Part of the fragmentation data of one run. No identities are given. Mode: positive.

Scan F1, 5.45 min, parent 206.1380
> 162.1030  193
> 165.1029  157
> 180.1130  157
> 206.1359  999

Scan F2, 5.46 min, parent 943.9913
> 332.0036  217
> 335.1715  198
> 358.8999  243
> 477.0962  253
> 522.2077  318
> 543.1618  146
> 606.6364  217
> 614.8796  169
> 642.6077  383
> 643.9530  178
> 685.7480  146
> 768.0905  136
> 857.0037  201
> 943.9951  999

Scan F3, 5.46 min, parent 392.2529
> 124.1219  190
> 149.0302  198
> 177.0845  634
> 207.0996  333
> 224.1340  160
> 254.0471  168
> 283.1490  285
> 306.8794  203
> 308.1941  999
> 310.2115  208
> 313.9883  180
> 315.1986  163
> 374.2331  175
> 392.2505  984

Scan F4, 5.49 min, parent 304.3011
> 145.1016  66
> 145.1256  65
> 149.9454  65
> 194.0056  56
> 195.0963  42
> 210.8496  56
> 212.2361  100
> 213.2530  75
> 217.9581  57
> 239.8748  48
> 244.9713  48
> 267.8999  86
> 280.9091  42
> 304.3031  999

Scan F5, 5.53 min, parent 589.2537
> 176.9445  272
> 183.0077  506
> 207.1421  280
> 277.1450  389
> 305.0453  376
> 346.8311  259
> 349.0196  339
> 436.7814  272
> 499.2033  999
> 500.2101  510
> 516.5340  334
> 545.2148  242
> 570.0193  347
> 589.2478  293

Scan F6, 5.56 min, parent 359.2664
> 88.0405  127
> 109.1000  95
> 113.0361  419
> 113.0559  111
> 256.2265  831
> 257.2231  98
> 282.2076  137
> 288.9323  104
> 299.2323  999
> 300.2354  184
> 319.1974  103
> 341.2484  71
> 357.2183  79
> 357.2593  90

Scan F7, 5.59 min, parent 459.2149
> 205.1570  119
> 237.1851  128
> 301.1606  105
> 343.2137  97
> 356.1261  93
> 390.7764  125
> 394.1824  73
> 396.0098  117
> 399.2618  101
> 414.1706  71
> 427.1861  493
> 459.2100  999

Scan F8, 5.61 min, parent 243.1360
> 82.9814  98
> 102.0594  183
> 164.9952  142
> 175.0984  139
> 189.9328  163
> 226.0308  110
> 226.1766  262
> 240.8524  67
> 241.0318  103
> 243.1332  999

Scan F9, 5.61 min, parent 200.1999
> 106.9917  121
> 111.0759  34
> 157.9978  119
> 194.9700  94
> 200.2001  999

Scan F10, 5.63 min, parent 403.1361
> 113.9628  999
> 155.9969  259
> 207.0757  203
> 210.0006  191
> 211.9331  369
> 229.9436  197
> 241.1137  293
> 300.1986  183
> 363.1089  203
> 368.6831  213
> 380.1174  950
> 381.1177  291
> 382.1203  199
> 398.1277  371

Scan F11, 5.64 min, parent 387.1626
> 107.0923  134
> 136.9245  146
> 169.1622  131
> 305.1168  126
> 308.8637  138
> 323.1229  478
> 341.1273  999
> 342.1332  236
> 343.1325  157
> 346.1373  183
> 351.8698  144
> 359.1429  170
> 364.1434  327
> 387.1655  130

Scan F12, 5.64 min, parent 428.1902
> 123.0895  95
> 136.9248  123
> 198.0076  101
> 241.2197  87
> 305.1220  154
> 323.1202  450
> 341.1304  999
> 342.1335  120
> 346.1310  138
> 348.2509  99
> 364.1447  578
> 365.1488  121
> 382.1563  133
> 405.1823  87

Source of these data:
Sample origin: Homo sapiens
Instrument: maXis
Study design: Saliva from children with severe dental caries and caries-free children was profiled by untargeted LC-MS/MS to check whether small-molecule profiles differ with oral health status. The results were compared with biosynthetic gene clusters predicted from oral metagenomes.
Extract: methanol-water (4:1)
Material: saliva
Clinical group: healthy, caries free
Dentition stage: Mixed
Method: C18 reverse phase, ESI positive, maXis
Dataset: Children Saliva
Tags: Saliva Childhood Caries Health
